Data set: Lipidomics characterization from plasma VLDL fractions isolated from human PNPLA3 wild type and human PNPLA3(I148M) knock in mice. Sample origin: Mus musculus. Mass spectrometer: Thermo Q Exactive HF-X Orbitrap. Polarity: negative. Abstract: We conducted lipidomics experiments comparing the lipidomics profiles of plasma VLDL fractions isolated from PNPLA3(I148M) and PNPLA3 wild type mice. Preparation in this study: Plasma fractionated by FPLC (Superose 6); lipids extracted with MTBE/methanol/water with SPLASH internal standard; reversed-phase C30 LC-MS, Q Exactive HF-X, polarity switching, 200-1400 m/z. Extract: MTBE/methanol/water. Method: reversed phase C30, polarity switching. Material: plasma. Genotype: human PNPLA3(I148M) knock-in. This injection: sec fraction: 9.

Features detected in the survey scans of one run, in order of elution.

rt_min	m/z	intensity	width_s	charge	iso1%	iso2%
13.77	634.881	5.3e4	10	-	-	-
13.80	403.093	8.9e4	58	-	-	-
13.80	285.909	8.2e4	29	-	-	-
13.81	825.635	7.4e4	14	-	-	-
13.81	209.154	5.7e4	12	-	-	-
13.83	735.582	9.7e4	48	-	-	-
13.83	358.087	7.1e4	7	-	-	-
13.83	616.871	5.0e4	7	-	-	-
13.83	235.920	4.4e4	8	-	-	-
13.84	249.964	1.2e5	22	-	-	-
13.84	248.827	8.3e4	11	-	-	-
13.84	208.050	7.9e4	7	-	-	-
13.86	355.087	6.9e4	4	-	-	-
13.86	590.898	6.3e4	7	-	-	-
13.87	262.990	7.5e4	23	-	-	-
13.88	664.573	1.5e5	17	-	-	-
13.88	514.922	6.5e4	10	-	-	-
13.88	301.115	5.8e4	15	-	-	-
13.91	466.944	5.7e4	14	-	-	-
13.93	232.932	9.6e4	11	-	-	-
13.94	731.622	6.1e4	13	-	-	-
13.96	642.807	8.2e4	9	-	-	-
13.96	311.169	5.9e4	4	-	-	-
13.96	288.937	5.8e4	16	-	-	-
13.96	840.945	5.0e4	10	-	-	-
13.97	248.949	2.1e5	19	-	-	-
13.97	249.118	9.6e4	27	-	-	-
13.97	346.998	8.0e4	9	-	-	-
13.97	230.041	6.9e4	10	-	-	-
13.99	224.991	1.5e5	28	-	-	-
13.99	369.103	9.4e4	6	-	-	-
13.99	701.586	7.2e4	47	-	-	-
13.99	245.989	6.7e4	10	-	-	-
14.00	393.944	7.9e4	20	-	-	-
14.02	552.943	6.3e4	12	-	-	-
14.02	357.153	6.1e4	5	-	-	-
14.02	455.152	5.1e4	8	-	-	-
14.03	250.160	8.8e4	18	-	-	-
14.03	218.078	7.0e4	11	-	-	-
14.03	640.811	6.5e4	28	-	-	-
14.03	762.603	6.1e4	12	-	-	-
14.05	799.611	7.5e4	10	-	-	-
14.05	658.820	5.4e4	6	-	-	-
14.06	466.945	6.0e4	7	-	-	-
14.09	224.995	1.3e5	37	-	-	-
14.09	237.076	1.1e5	69	-	-	-
14.09	372.127	8.6e4	35	-	-	-
14.09	471.943	6.8e4	8	-	-	-
14.11	369.103	7.3e4	8	-	-	-
14.11	230.041	6.7e4	10	-	-	-
14.12	249.214	9.0e4	13	-	-	-
14.12	362.942	7.6e4	29	-	-	-
14.14	550.946	9.5e4	5	-	-	-
14.15	249.014	7.5e4	5	-	-	-
14.15	840.945	5.4e4	6	-	-	-
14.18	507.208	6.8e4	6	-	-	-
14.20	288.936	7.5e4	13	-	-	-
14.21	756.946	7.4e4	10	-	-	-
14.21	290.120	7.3e4	11	-	-	-
14.21	235.919	6.0e4	18	-	-	-
14.23	267.068	1.1e5	35	-	-	-
14.23	243.060	7.3e4	5	-	-	-
14.24	280.090	7.9e4	11	-	-	-
14.24	232.932	7.3e4	6	-	-	-
14.25	582.882	8.4e4	12	-	-	-
14.27	719.587	7.9e4	9	-	-	-
14.27	355.087	6.8e4	7	-	-	-
14.29	248.830	1.0e5	30	-	-	-
14.29	582.909	6.9e4	15	-	-	-
14.30	357.153	8.4e4	9	-	-	-
14.30	731.623	6.5e4	5	-	-	-
14.30	920.953	6.3e4	12	-	-	-
14.30	218.078	5.7e4	6	-	-	-
14.32	353.955	9.4e4	58	-	-	-
14.32	216.118	4.8e4	11	-	-	-
14.33	455.411	8.0e4	42	-	-	-
14.33	259.936	7.2e4	19	-	-	-
14.35	249.214	9.9e4	15	-	-	-
14.35	527.467	6.0e4	10	-	-	-
14.36	228.905	7.6e4	5	-	-	-
14.38	248.730	1.4e5	42	-	-	-
14.38	590.898	6.5e4	23	-	-	-
14.38	634.881	4.6e4	8	-	-	-
14.39	550.881	8.0e4	23	-	-	-
14.42	581.528	6.8e4	12	-	-	-
14.42	355.087	6.6e4	22	-	-	-
14.42	414.125	6.3e4	17	-	-	-
14.42	485.162	4.9e4	8	-	-	-
14.44	688.958	1.0e5	69	-	-	-
14.44	247.795	7.4e4	18	-	-	-
14.44	294.179	5.4e4	6	-	-	-
14.44	548.949	4.6e4	7	-	-	-
14.45	249.964	2.1e5	17	1	28	-
14.45	396.892	9.8e4	29	-	-	-
14.45	253.145	9.5e4	64	-	-	-
14.45	756.946	8.8e4	29	-	-	-
14.45	358.087	7.6e4	12	-	-	-
14.45	640.810	7.1e4	8	-	-	-
14.45	840.947	6.7e4	6	-	-	-
14.45	658.821	6.4e4	10	-	-	-
14.45	342.053	6.2e4	12	-	-	-
14.45	649.515	5.0e4	5	-	-	-
14.47	1044.859	1.2e5	11	1	67	-
14.47	482.958	9.1e4	28	-	-	-
14.47	369.103	7.3e4	13	-	-	-
14.47	770.962	7.1e4	16	-	-	-
14.47	616.870	5.5e4	14	-	-	-
14.48	411.385	8.9e4	58	-	-	-
14.48	249.014	8.9e4	11	-	-	-
14.48	552.943	8.6e4	51	-	-	-
14.48	224.997	7.2e4	7	-	-	-
14.48	640.626	7.0e4	6	-	-	-
14.48	458.895	6.6e4	25	-	-	-
14.50	299.919	1.2e5	36	-	-	-
14.50	1075.887	9.8e4	5	-	-	-
14.50	247.983	6.2e4	14	-	-	-
14.50	602.854	5.4e4	13	-	-	-
14.50	509.495	5.0e4	10	-	-	-
14.51	232.932	1.1e5	10	-	-	-
14.51	314.910	8.7e4	11	-	-	-
14.51	208.073	7.9e4	46	-	-	-
14.53	301.115	6.1e4	15	-	-	-
14.53	495.479	5.5e4	6	-	-	-
14.54	550.945	1.0e5	19	-	-	-
14.54	248.731	9.1e4	5	-	-	-
14.54	300.082	8.3e4	27	-	-	-
14.54	590.898	6.0e4	5	-	-	-
14.54	534.932	5.9e4	7	-	-	-
14.54	413.091	5.1e4	6	-	-	-
14.54	556.872	4.7e4	12	-	-	-
14.55	362.941	1.0e5	36	-	-	-
14.55	285.909	6.8e4	6	-	-	-
14.57	250.160	7.5e4	20	-	-	-
14.57	346.998	6.6e4	5	-	-	-
14.57	239.903	6.5e4	19	-	-	-
14.57	415.925	5.2e4	8	-	-	-
14.58	317.097	9.1e4	55	-	-	-
14.60	249.964	1.2e5	4	-	-	-
14.60	500.907	8.3e4	26	-	-	-
14.60	642.808	8.0e4	19	-	-	-
14.60	212.965	6.0e4	19	-	-	-
14.62	536.864	8.9e4	60	-	-	-
14.63	311.048	5.5e4	10	-	-	-
14.64	325.185	8.0e4	80	-	-	-
14.64	369.103	7.6e4	11	-	-	-
14.64	371.902	7.2e4	15	-	-	-
14.66	267.068	1.2e5	107	-	-	-
14.66	372.128	5.5e4	8	-	-	-
14.67	249.964	1.1e5	4	-	-	-
14.67	290.120	7.8e4	30	-	-	-
14.69	224.992	1.4e5	28	-	-	-
14.69	247.795	6.9e4	8	-	-	-
14.69	349.875	5.4e4	11	-	-	-
14.69	484.447	4.4e4	9	-	-	-
14.70	262.990	9.4e4	31	-	-	-
14.70	814.601	7.7e4	11	-	-	-
14.70	399.960	6.1e4	15	-	-	-
14.70	455.152	5.4e4	12	-	-	-
14.73	249.964	1.2e5	4	-	-	-
14.73	582.909	8.5e4	25	-	-	-
14.73	484.955	8.0e4	53	-	-	-
14.73	203.060	6.6e4	19	-	-	-
14.73	659.467	6.1e4	15	-	-	-
14.73	231.049	5.5e4	19	-	-	-
14.78	216.118	6.9e4	4	-	-	-
14.78	719.588	6.8e4	6	-	-	-
14.78	239.903	6.4e4	11	-	-	-
14.79	249.964	1.2e5	4	-	-	-
14.79	701.585	7.4e4	20	-	-	-
14.81	507.208	7.7e4	31	-	-	-
14.81	758.944	5.1e4	11	-	-	-
14.81	231.110	4.7e4	7	-	-	-
14.82	314.909	7.5e4	7	-	-	-
14.82	642.807	6.7e4	8	-	-	-
14.82	399.960	6.5e4	11	-	-	-
14.82	640.811	6.0e4	23	-	-	-
14.84	224.994	1.1e5	9	-	-	-
14.84	225.897	8.7e4	7	-	-	-
14.84	346.998	6.2e4	5	-	-	-
14.85	245.989	7.9e4	30	-	-	-
14.85	229.107	4.9e4	10	-	-	-
14.87	249.963	1.1e5	7	-	-	-
14.87	576.883	6.0e4	8	-	-	-
14.87	372.127	5.5e4	7	-	-	-
14.87	219.098	5.4e4	7	-	-	-
14.88	446.907	1.4e5	19	-	-	-
14.88	353.955	9.9e4	48	-	-	-
14.88	287.070	8.0e4	16	-	-	-
14.88	227.028	5.8e4	7	-	-	-
14.89	742.541	1.0e5	11	-	-	-
14.89	550.945	8.3e4	20	-	-	-
14.89	514.922	6.0e4	7	-	-	-
14.91	840.946	7.2e4	18	-	-	-
14.92	249.117	9.4e4	22	-	-	-
14.92	396.892	8.1e4	10	-	-	-
14.92	278.111	7.7e4	11	-	-	-
14.92	317.097	6.9e4	21	-	-	-
14.94	390.871	9.9e4	8	-	-	-
14.94	247.794	8.1e4	10	-	-	-
14.94	235.919	5.9e4	18	-	-	-
